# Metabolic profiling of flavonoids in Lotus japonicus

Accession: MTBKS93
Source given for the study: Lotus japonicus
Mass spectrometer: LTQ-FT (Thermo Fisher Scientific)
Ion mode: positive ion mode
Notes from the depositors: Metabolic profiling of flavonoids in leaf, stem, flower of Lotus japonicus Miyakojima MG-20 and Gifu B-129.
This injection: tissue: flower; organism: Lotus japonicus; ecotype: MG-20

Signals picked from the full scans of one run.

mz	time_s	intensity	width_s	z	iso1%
405.705	2749	5.0e3	86	-	-
1123.458	2749	4.5e3	45	-	-
429.176	2753	3.0e4	15	-	-
304.641	2753	2.7e4	15	-	-
429.170	2753	5.2e3	23	-	-
593.318	2757	3.5e4	15	-	-
628.355	2757	2.5e4	15	-	-
1124.612	2757	2.0e4	92	-	-
821.908	2757	1.2e4	121	-	-
1124.785	2757	5.6e3	113	-	-
272.191	2760	1.6e4	26	-	-
260.113	2760	1.2e4	96	-	-
375.228	2760	7.3e3	136	-	-
367.238	2760	4.6e3	37	-	-
378.031	2764	2.7e4	60	-	-
938.485	2764	1.3e4	34	-	-
1123.541	2764	8.4e3	92	-	-
622.797	2764	6.9e3	26	-	-
1261.587	2768	2.3e4	19	1	72
294.264	2768	1.5e4	19	-	-
631.296	2768	1.3e4	15	-	-
937.276	2768	1.1e4	22	-	-
1148.760	2768	7.3e3	86	-	-
375.226	2768	5.8e3	36	-	-
547.310	2772	4.2e4	19	-	-
507.317	2772	3.3e4	19	-	-
758.417	2772	6.5e3	34	-	-
541.282	2775	1.2e4	60	-	-
235.180	2779	4.3e4	45	1	17
570.326	2783	2.2e4	111	-	-
550.842	2783	1.9e4	173	1	42
224.186	2783	1.1e4	85	-	-
561.864	2783	7.3e3	100	-	-
405.711	2783	7.0e3	165	-	-
1123.516	2783	6.1e3	37	-	-
818.414	2786	1.3e4	59	-	-
943.527	2790	2.8e4	18	1	39
294.264	2790	2.6e4	25	-	-
374.897	2790	2.0e4	425	-	-
1359.621	2790	1.7e4	18	-	-
559.353	2790	8.9e3	111	-	-
223.494	2790	8.9e3	33	-	-
224.735	2790	7.8e3	44	-	-
810.875	2790	3.8e3	32	-	-
377.042	2794	2.9e4	80	1	20
203.095	2794	8.5e3	50	-	-
207.159	2794	8.0e3	66	-	-
325.652	2798	2.7e4	16	-	-
325.649	2798	1.4e4	16	-	-
229.141	2798	1.0e4	74	-	-
309.998	2798	9.2e3	35	-	-
270.141	2798	6.4e3	55	-	-
680.313	2800	3.4e4	22	-	-
742.423	2800	2.8e4	40	-	-
1119.559	2800	2.3e4	11	-	-
821.407	2800	1.7e4	108	-	-
551.855	2800	1.6e4	16	-	-
272.191	2800	1.1e4	33	-	-
236.184	2800	6.3e3	33	-	-
471.220	2803	2.7e4	14	-	-
466.265	2803	1.6e4	11	-	-
1110.667	2803	1.4e4	107	-	-
294.264	2806	1.7e4	12	-	-
367.230	2806	9.0e3	145	-	-
541.282	2806	8.2e3	31	-	-
1140.496	2806	4.4e3	44	-	-
1120.731	2808	3.8e4	315	-	-
405.208	2808	2.1e4	237	-	-
983.356	2808	1.8e4	17	1	51
375.231	2808	8.4e3	101	-	-
551.336	2808	7.2e3	260	-	-
477.285	2808	6.2e3	24	-	-
570.314	2808	4.7e3	50	-	-
810.393	2812	3.0e4	539	1	37
1128.394	2812	9.7e3	30	-	-
207.159	2812	6.4e3	23	-	-
747.358	2812	6.1e3	29	-	-
281.167	2812	5.9e3	195	-	-
376.033	2816	2.9e4	14	-	-
405.459	2816	1.8e4	107	-	-
283.152	2816	7.6e3	28	-	-
610.263	2816	3.3e3	25	-	-
379.039	2819	2.8e4	301	-	-
1124.612	2819	1.9e4	46	1	34
1124.534	2819	4.9e3	30	-	-
379.033	2819	4.4e3	25	-	-
611.273	2823	4.0e3	18	-	-
304.641	2827	2.9e4	189	-	-
730.350	2827	2.3e4	15	-	-
1146.756	2827	2.2e4	303	-	-
713.324	2827	1.8e4	18	-	-
525.328	2827	1.6e4	22	-	-
609.259	2827	6.1e3	26	-	-
814.990	2827	5.4e3	26	-	-
540.947	2830	1.8e4	177	-	-
735.306	2830	1.4e4	26	-	-
561.161	2834	1.4e4	74	-	-
1103.662	2834	1.2e4	53	1	64
405.203	2834	1.2e4	532	-	-
367.238	2834	7.4e3	85	3	80
281.173	2834	6.1e3	93	-	-
578.311	2834	5.4e3	15	-	-
1124.571	2834	5.0e3	50	-	-
1103.217	2834	4.5e3	26	-	-
378.031	2838	3.3e4	56	-	-
374.562	2838	2.7e4	730	-	-
294.264	2838	1.8e4	22	-	-
260.113	2838	1.2e4	18	-	-
783.271	2838	7.8e3	62	-	-
203.095	2838	6.3e3	89	-	-
911.410	2842	1.4e4	56	-	-
559.363	2842	1.4e4	303	-	-
250.209	2842	1.0e4	37	-	-
223.496	2842	7.2e3	44	-	-
280.925	2842	5.9e3	41	-	-
272.191	2845	1.3e4	29	-	-
579.172	2845	1.2e4	82	-	-
281.170	2845	9.4e3	218	-	-
207.159	2845	8.1e3	15	-	-
405.710	2845	6.9e3	74	-	-
405.459	2849	1.7e4	67	-	-
473.273	2849	1.6e4	18	-	-
1121.732	2849	1.0e4	26	-	-
289.237	2849	8.7e3	18	-	-
1101.628	2849	5.9e3	78	-	-
250.209	2852	1.0e4	56	-	-
229.141	2852	9.7e3	37	-	-
923.448	2856	3.5e4	26	1	48
918.492	2856	3.4e4	26	1	50
685.269	2856	2.5e4	18	-	-
477.285	2856	1.0e4	18	-	-
375.235	2856	8.2e3	52	-	-
1124.541	2856	6.0e3	34	-	-
367.565	2856	5.7e3	76	-	-
1124.516	2856	5.5e3	29	-	-
224.739	2860	4.8e3	44	-	-
372.910	2860	4.4e3	26	-	-
562.836	2864	1.6e4	118	-	-
294.264	2864	1.5e4	56	-	-
1124.814	2864	6.3e3	41	-	-
1120.690	2864	5.4e3	30	-	-
845.285	2867	2.2e4	15	-	-
811.396	2867	1.0e4	37	-	-
562.365	2867	3.7e3	30	-	-
840.330	2871	3.2e4	19	1	47
651.303	2875	3.1e4	15	1	53
649.287	2875	2.2e4	23	-	-
541.281	2875	1.2e4	26	-	-
559.871	2875	6.4e3	37	-	-
270.140	2875	5.2e3	115	-	-
1139.608	2875	4.4e3	30	-	-
378.031	2879	2.7e4	37	-	-
1103.662	2879	1.4e4	139	-	-
559.864	2879	1.0e4	89	-	-
1123.798	2879	7.1e3	171	-	-
613.823	2879	5.3e3	37	-	-
840.306	2879	4.5e3	26	-	-
570.828	2882	1.4e4	127	-	-
375.226	2882	8.3e3	91	-	-
260.113	2890	1.3e4	48	-	-
380.027	2890	9.5e3	85	-	-
236.184	2890	7.4e3	108	-	-
825.262	2894	1.4e4	18	-	-
611.275	2894	4.4e3	34	-	-
560.366	2894	4.0e3	45	-	-
1102.629	2897	5.0e3	45	-	-
1124.810	2897	4.5e3	19	-	-
405.459	2901	1.5e4	56	-	-
272.191	2901	1.1e4	41	-	-
382.029	2901	9.4e3	19	-	-
376.034	2905	2.9e4	30	-	-
608.256	2905	2.1e4	15	1	40
203.095	2905	8.2e3	82	-	-
613.322	2909	1.8e4	101	-	-
1118.682	2909	1.8e4	457	1	72
249.204	2909	1.6e4	49	-	-
561.161	2909	7.6e3	34	-	-
1124.525	2909	6.1e3	30	-	-
1123.523	2909	5.2e3	89	-	-
275.424	2909	4.4e3	93	-	-
377.042	2912	3.2e4	128	-	-
483.221	2912	1.7e4	15	-	-
760.361	2912	1.7e4	19	-	-
1072.465	2912	1.1e4	26	-	-
830.440	2912	1.1e4	26	-	-
559.865	2912	1.0e4	112	-	-
818.915	2912	9.9e3	134	-	-
281.173	2912	7.2e3	89	-	-
614.275	2916	2.3e4	15	-	-
749.358	2916	1.8e4	11	-	-
260.113	2916	1.4e4	26	-	-
835.395	2916	1.1e4	23	-	-
1128.697	2916	5.4e3	41	-	-
270.141	2916	4.8e3	97	-	-
709.365	2920	1.7e4	19	-	-
735.371	2920	1.4e4	26	-	-
727.376	2920	7.0e3	26	-	-
1147.759	2924	1.6e4	252	1	43
1087.682	2924	9.8e3	49	-	-
405.711	2924	7.6e3	123	-	-
1123.606	2927	2.8e4	192	-	-
378.029	2927	2.6e4	15	-	-
1335.626	2927	1.4e4	15	-	-
1123.547	2927	8.2e3	146	1	66
305.139	2927	6.4e3	164	-	-
1123.572	2927	6.0e3	49	-	-
1104.707	2931	2.5e4	578	-	-
540.613	2931	2.2e4	52	-	-
811.397	2931	1.3e4	41	-	-
305.143	2931	1.1e4	212	-	-
280.917	2931	8.8e3	127	-	-
382.030	2931	8.3e3	67	-	-
207.159	2931	7.0e3	23	-	-
1123.814	2931	5.1e3	63	-	-
224.735	2935	8.2e3	85	-	-
270.140	2935	7.2e3	82	-	-
367.568	2935	6.3e3	82	-	-
377.042	2939	3.0e4	79	-	-
735.308	2939	2.2e4	22	-	-
752.335	2942	4.1e4	26	-	-
561.858	2942	1.1e4	306	-	-
821.909	2942	1.1e4	70	-	-
250.209	2946	1.0e4	26	-	-
752.315	2946	6.8e3	22	-	-
376.034	2950	3.0e4	30	-	-
757.290	2950	2.5e4	26	-	-
1101.758	2950	4.9e3	59	-	-
986.409	2953	3.0e4	18	-	-
374.565	2953	3.0e4	570	3	50
1124.612	2953	2.2e4	134	-	-
991.366	2953	1.7e4	18	-	-
1141.661	2953	9.7e3	44	-	-
1101.629	2953	8.9e3	41	-	-
1139.607	2953	6.5e3	30	-	-
814.990	2953	5.7e3	89	-	-
374.900	2957	1.9e4	336	3	44
280.920	2957	1.6e4	421	-	-
224.186	2957	1.2e4	119	-	-
577.144	2957	9.9e3	26	-	-
281.171	2957	9.3e3	97	-	-
812.419	2957	9.2e3	37	-	-
562.360	2957	8.6e3	18	-	-
599.138	2957	7.9e3	30	-	-
747.379	2957	7.1e3	55	-	-
223.490	2957	6.9e3	41	-	-
1104.663	2957	6.5e3	29	-	-
367.238	2957	6.5e3	108	-	-
224.936	2957	4.6e3	56	-	-
554.318	2961	3.8e4	18	-	-
655.275	2961	3.0e4	18	-	-
537.291	2961	2.9e4	15	-	-
995.484	2961	2.6e4	11	-	-
519.280	2961	1.2e4	18	-	-
1123.782	2961	8.4e3	130	-	-
541.281	2961	8.1e3	30	-	-
224.739	2961	4.3e3	29	-	-
633.279	2965	1.1e4	22	-	-
260.113	2965	9.8e3	30	-	-
486.751	2965	9.4e3	15	-	-
223.487	2965	6.3e3	37	-	-
611.330	2965	4.6e3	41	-	-
378.030	2972	2.7e4	26	-	-
405.459	2972	1.8e4	83	-	-
742.387	2972	1.7e4	22	-	-
707.349	2972	1.5e4	11	-	-
563.345	2972	1.1e4	74	-	-
1125.611	2972	1.1e4	134	-	-
305.143	2972	8.9e3	63	-	-
1102.659	2976	3.4e4	601	-	-
550.842	2976	2.0e4	194	2	55
1123.742	2976	1.9e4	586	-	-
1126.646	2976	1.6e4	192	-	-
260.113	2976	1.2e4	29	-	-
367.565	2976	6.9e3	26	-	-
224.735	2976	6.8e3	29	-	-
563.337	2976	5.4e3	26	-	-
271.184	2976	5.0e3	26	-	-
294.264	2979	2.1e4	130	-	-
600.271	2979	2.1e4	22	-	-
374.892	2979	1.9e4	278	-	-
272.191	2979	1.4e4	55	-	-
729.368	2979	7.7e3	33	-	-
822.410	2979	6.2e3	18	-	-
610.262	2979	4.0e3	26	-	-
612.820	2983	2.6e4	192	-	-
649.288	2983	1.3e4	44	-	-
229.141	2983	6.6e3	48	-	-
550.849	2987	3.6e4	935	-	-
717.367	2987	9.2e3	15	-	-
367.230	2987	7.9e3	64	-	-
381.036	2987	7.8e3	46	-	-
559.355	2987	6.9e3	29	-	-
1119.685	2990	1.3e4	67	1	36
1124.781	2990	6.0e3	26	-	-
223.483	2990	6.0e3	43	-	-
1123.522	2990	5.6e3	48	-	-
376.033	2994	2.8e4	19	-	-
378.031	2994	2.6e4	35	-	-
709.235	2994	1.5e4	52	-	-
810.378	2998	6.1e3	78	-	-
260.113	3010	1.4e4	28	-	-
380.032	3018	1.7e4	28	-	-
405.212	3018	4.9e3	37	-	-
235.180	3021	1.8e4	30	-	-
607.253	3021	1.3e4	54	-	-
303.633	3021	7.7e3	42	-	-
303.630	3021	4.2e3	42	-	-
1140.658	3026	4.9e3	30	-	-
304.643	3030	4.9e3	34	-	-
818.411	3034	1.3e4	129	-	-
308.001	3034	1.1e4	31	-	-
608.255	3034	4.5e3	34	-	-
610.271	3038	4.2e3	27	-	-
405.208	3067	2.4e4	103	-	-
405.458	3067	1.8e4	31	-	-
311.995	3067	6.9e3	43	-	-
308.000	3071	2.3e4	20	-	-
408.489	3071	9.7e3	39	-	-
270.141	3071	6.9e3	29	-	-
270.137	3071	5.1e3	152	-	-
235.180	3073	2.4e4	32	-	-
551.350	3073	2.2e4	28	-	-
407.494	3073	1.9e4	43	-	-
674.130	3073	1.8e4	12	-	-
818.959	3073	1.7e4	43	-	-
540.612	3073	1.4e4	68	-	-
304.638	3073	1.3e4	31	2	60
822.975	3073	1.2e4	17	-	-
409.489	3073	1.1e4	21	-	-
478.986	3073	1.0e4	25	-	-
407.490	3073	1.0e4	52	-	-
405.455	3073	9.8e3	208	-	-
203.096	3073	6.2e3	12	-	-
406.495	3073	6.0e3	85	-	-
203.094	3073	4.3e3	36	-	-
367.228	3073	3.5e3	19	-	-
812.967	3076	9.3e3	59	-	-
272.327	3076	3.7e3	14	-	-
376.038	3079	3.7e4	34	1	17
308.001	3079	3.1e4	17	-	-
408.493	3079	1.6e4	39	2	36
480.984	3079	1.6e4	18	-	-
818.913	3079	1.5e4	47	-	-
812.420	3079	1.3e4	52	-	-
672.133	3079	1.0e4	12	-	-
811.894	3079	5.3e3	43	-	-
309.998	3083	2.8e4	36	-	-
304.641	3083	2.5e4	31	2	30
612.819	3083	2.5e4	39	2	64
610.271	3083	1.1e4	43	-	-
821.404	3083	1.1e4	135	2	93
409.492	3083	9.4e3	101	-	-
609.258	3083	7.1e3	36	-	-
559.362	3083	6.9e3	32	2	67
1119.681	3083	6.2e3	22	-	-
275.424	3083	5.8e3	53	-	-
406.491	3083	3.2e3	22	-	-
405.203	3085	1.3e4	152	-	-
367.230	3085	1.2e4	69	3	56
275.426	3085	3.9e3	43	-	-
203.093	3085	3.2e3	36	-	-
810.391	3088	3.3e4	190	2	86
236.184	3088	5.0e3	30	-	-
811.918	3091	4.2e4	149	-	-
550.841	3091	2.6e4	73	2	59
405.459	3091	2.1e4	57	-	-
367.234	3091	9.4e3	79	3	58
367.237	3091	9.3e3	65	3	58
270.141	3091	6.1e3	132	-	-
559.355	3091	4.9e3	17	-	-
1087.679	3093	8.0e3	27	-	-
367.564	3093	6.5e3	33	-	-
1360.756	3096	2.3e4	85	2	133
304.641	3096	2.1e4	54	-	-
308.001	3096	1.7e4	54	-	-
203.095	3096	6.6e3	81	-	-
819.414	3096	5.8e3	43	-	-
1362.259	3099	1.5e4	105	-	-
810.877	3099	5.0e3	127	-	-
811.898	3107	6.4e3	27	-	-
811.396	3110	1.5e4	31	-	-
843.376	3110	5.8e3	19	-	-
1104.658	3110	4.9e3	82	-	-
408.493	3112	1.1e4	128	-	-
1362.762	3112	7.3e3	113	-	-
405.706	3112	5.7e3	69	-	-
1088.680	3112	5.1e3	27	-	-
841.853	3112	4.3e3	36	-	-
1126.685	3116	9.5e3	30	-	-
235.180	3132	2.0e4	43	-	-
1123.632	3132	1.4e4	192	-	-
376.038	3132	1.2e4	24	-	-
1101.629	3132	1.2e4	42	-	-
305.144	3132	3.7e3	13	-	-
408.997	3136	3.1e3	49	-	-
907.913	3139	4.9e3	24	-	-
818.998	3143	1.1e4	29	-	-
407.497	3143	8.3e3	42	-	-
1101.519	3143	6.1e3	35	-	-
551.858	3143	3.8e3	32	-	-
